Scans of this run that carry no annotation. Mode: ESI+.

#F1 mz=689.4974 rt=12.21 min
m/z 132.988 [671] / 151.152 [714] / 167.070 [682] / 226.949 [1559] / 252.193 [823] / 406.306 [671] / 465.248 [1321] / 551.503 [2642] / 552.507 [823] / 577.376 [2856] / 685.614 [725] / 686.437 [725] / 686.504 [833] / 689.495 [10000]

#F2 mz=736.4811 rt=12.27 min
m/z 120.966 [1958] / 164.009 [5059] / 216.924 [1818] / 226.950 [3193] / 379.878 [1538] / 416.254 [2122] / 437.229 [1538] / 480.253 [1935] / 577.522 [5059] / 599.500 [4895] / 599.604 [1702] / 697.476 [3987] / 734.545 [1655] / 736.482 [10000]

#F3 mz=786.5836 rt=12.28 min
m/z 81.072 [1759] / 107.967 [1759] / 226.952 [3542] / 284.812 [2136] / 313.034 [1633] / 353.172 [1583] / 383.120 [1583] / 394.179 [1709] / 699.096 [1658] / 735.241 [1658] / 783.719 [1683] / 784.557 [3191] / 784.643 [1608] / 786.580 [10000]

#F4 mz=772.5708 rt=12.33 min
m/z 207.134 [1143] / 226.951 [2491] / 267.155 [1143] / 279.146 [1707] / 335.221 [2457] / 336.218 [1775] / 340.960 [1126] / 348.980 [1126] / 362.925 [1194] / 365.009 [1109] / 391.277 [3960] / 392.285 [1536] / 519.359 [1348] / 772.573 [10000]

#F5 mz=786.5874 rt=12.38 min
m/z 147.055 [682] / 176.068 [754] / 203.136 [1615] / 207.114 [694] / 226.955 [1770] / 254.917 [742] / 311.929 [921] / 315.146 [789] / 380.024 [861] / 427.324 [706] / 674.447 [909] / 735.935 [789] / 784.573 [2703] / 786.585 [10000]

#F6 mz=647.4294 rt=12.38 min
m/z 87.045 [2390] / 117.091 [4246] / 158.020 [1461] / 158.964 [1973] / 175.952 [2367] / 186.136 [1857] / 215.147 [1484] / 226.954 [1694] / 331.216 [1554] / 415.093 [1461] / 579.021 [1624] / 612.408 [1787] / 645.491 [2019] / 647.439 [10000]

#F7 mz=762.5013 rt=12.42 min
m/z 167.989 [1487] / 299.063 [2974] / 300.067 [1516] / 301.061 [3770] / 341.016 [1427] / 352.902 [1337] / 355.074 [1877] / 359.031 [1787] / 361.025 [2312] / 503.104 [1171] / 505.117 [1411] / 758.574 [2478] / 759.575 [2252] / 762.501 [10000]

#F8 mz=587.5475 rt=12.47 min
m/z 128.955 [853] / 140.068 [769] / 158.962 [1427] / 166.987 [867] / 175.027 [881] / 226.949 [811] / 242.278 [1049] / 326.294 [839] / 417.248 [811] / 459.322 [937] / 541.395 [797] / 554.377 [811] / 573.686 [895] / 587.548 [10000]

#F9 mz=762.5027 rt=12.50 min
m/z 149.047 [1664] / 216.923 [1495] / 225.045 [1791] / 239.093 [1707] / 299.061 [2003] / 300.065 [1453] / 355.067 [1523] / 356.075 [1566] / 359.028 [1410] / 360.027 [1820] / 429.085 [1862] / 503.100 [1580] / 760.576 [1918] / 762.503 [10000]

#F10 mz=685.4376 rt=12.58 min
m/z 131.044 [4250] / 164.008 [4072] / 195.073 [4011] / 216.921 [7603] / 217.937 [3833] / 221.044 [5869] / 226.953 [4551] / 228.795 [3833] / 336.814 [4370] / 413.041 [3772] / 544.436 [3833] / 577.369 [4492] / 683.435 [8384] / 685.439 [10000]

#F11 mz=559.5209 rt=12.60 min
m/z 134.017 [958] / 171.969 [1013] / 211.101 [1013] / 216.924 [1990] / 243.894 [1085] / 261.081 [1067] / 289.054 [1230] / 411.121 [1193] / 515.340 [1049] / 516.349 [1230] / 536.372 [1320] / 556.476 [1085] / 557.385 [1157] / 559.519 [10000]

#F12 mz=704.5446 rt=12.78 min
m/z 216.921 [5800] / 245.116 [4853] / 286.144 [8877] / 304.157 [4023] / 323.170 [3965] / 332.152 [7814] / 350.164 [4911] / 362.156 [4084] / 388.275 [3965] / 393.282 [4023] / 416.285 [4023] / 434.288 [10000] / 462.290 [7753] / 463.288 [4319]

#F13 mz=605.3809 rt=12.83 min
m/z 95.084 [1279] / 103.041 [1327] / 296.208 [1161] / 336.332 [1611] / 355.069 [1445] / 427.187 [1232] / 469.344 [1256] / 537.395 [10000] / 538.397 [3530] / 538.441 [1351] / 539.390 [1304] / 540.391 [1161] / 585.511 [1256] / 603.409 [8057]

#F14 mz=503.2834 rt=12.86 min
m/z 109.100 [1097] / 223.129 [726] / 230.989 [690] / 295.217 [956] / 391.241 [779] / 404.836 [637] / 415.242 [655] / 457.275 [2815] / 458.280 [1027] / 459.287 [708] / 473.186 [726] / 501.181 [637] / 501.327 [1628] / 503.284 [10000]

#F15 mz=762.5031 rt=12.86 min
m/z 87.046 [1217] / 87.104 [1359] / 113.062 [1278] / 157.119 [2170] / 167.974 [2150] / 299.079 [1075] / 432.095 [1075] / 484.286 [1055] / 524.281 [1217] / 537.399 [2942] / 621.873 [1116] / 759.321 [1339] / 760.570 [1096] / 762.503 [10000]

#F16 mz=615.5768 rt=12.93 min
m/z 80.942 [1829] / 95.088 [1133] / 107.968 [1432] / 162.048 [2107] / 209.025 [1173] / 243.011 [1332] / 256.918 [1213] / 313.846 [1272] / 372.198 [1451] / 501.054 [1193] / 513.213 [1193] / 611.882 [1272] / 612.925 [1312] / 615.574 [10000]

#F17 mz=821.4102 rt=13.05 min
m/z 158.963 [895] / 226.954 [1591] / 291.224 [1008] / 296.051 [909] / 402.260 [867] / 609.355 [909] / 657.390 [980] / 685.435 [10000] / 686.438 [4758] / 687.444 [1065] / 762.501 [1492] / 763.498 [994] / 766.916 [895] / 818.653 [881]

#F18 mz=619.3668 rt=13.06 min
m/z 162.994 [1461] / 261.014 [1630] / 344.980 [1489] / 356.225 [1602] / 359.161 [1714] / 387.205 [1489] / 399.164 [1573] / 411.338 [1349] / 519.381 [1405] / 577.355 [2107] / 616.583 [3035] / 617.398 [1405] / 617.419 [1630] / 619.365 [10000]

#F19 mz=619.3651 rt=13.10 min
m/z 148.955 [1350] / 181.953 [1442] / 284.928 [1350] / 352.822 [1465] / 409.143 [1350] / 480.844 [1350] / 515.328 [1396] / 536.707 [1533] / 553.021 [1305] / 579.338 [1602] / 583.374 [1282] / 616.592 [1716] / 617.394 [1510] / 619.366 [10000]

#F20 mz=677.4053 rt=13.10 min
m/z 97.088 [344] / 229.144 [296] / 495.271 [348] / 540.467 [305] / 548.813 [313] / 551.328 [1759] / 552.332 [361] / 607.390 [5264] / 608.395 [1671] / 663.455 [10000] / 663.781 [344] / 664.456 [2795] / 666.796 [335] / 677.407 [1267]

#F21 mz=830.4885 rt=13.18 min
m/z 125.069 [1128] / 148.089 [1074] / 163.115 [781] / 165.115 [1160] / 166.105 [1345] / 167.099 [1193] / 226.955 [1670] / 231.082 [911] / 352.894 [1475] / 480.246 [976] / 604.036 [759] / 762.501 [10000] / 763.504 [2147] / 764.508 [2245]

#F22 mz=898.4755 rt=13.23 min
m/z 216.922 [1569] / 226.952 [4482] / 226.998 [1310] / 326.069 [1365] / 362.923 [1569] / 420.888 [2103] / 422.889 [1439] / 430.917 [4612] / 488.882 [2527] / 556.867 [1458] / 762.499 [10000] / 763.502 [3616] / 764.504 [1384] / 830.493 [1992]

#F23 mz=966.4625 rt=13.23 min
m/z 226.954 [3936] / 352.900 [2588] / 354.892 [2372] / 420.883 [2184] / 430.920 [2238] / 556.856 [1805] / 558.837 [1644] / 760.829 [1698] / 762.505 [10000] / 762.802 [2021] / 763.501 [4878] / 779.520 [2426] / 830.488 [3289] / 898.496 [1887]

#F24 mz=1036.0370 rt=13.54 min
m/z 115.037 [3801] / 506.129 [1486] / 629.576 [1387] / 747.290 [2178] / 750.261 [1565] / 784.472 [1387] / 794.947 [1703] / 802.081 [1821] / 802.126 [1821] / 820.460 [1445] / 845.497 [1565] / 943.998 [10000] / 944.994 [2198] / 946.001 [1782]

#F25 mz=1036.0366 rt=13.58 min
m/z 115.037 [6177] / 471.121 [1635] / 587.174 [1562] / 781.602 [1538] / 801.923 [1443] / 805.243 [1635] / 820.511 [2140] / 836.406 [1971] / 844.440 [1490] / 883.375 [1394] / 922.003 [2739] / 943.992 [10000] / 944.992 [6060] / 950.580 [2019]

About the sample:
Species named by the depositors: Homo sapiens
MS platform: maXis
Preparation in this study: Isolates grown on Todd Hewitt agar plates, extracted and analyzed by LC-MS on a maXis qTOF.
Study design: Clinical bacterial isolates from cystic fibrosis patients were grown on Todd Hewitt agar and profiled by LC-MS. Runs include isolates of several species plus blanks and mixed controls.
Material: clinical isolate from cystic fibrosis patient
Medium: Todd Hewitt agar
Data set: CF Strains Todd Hewitt Agar
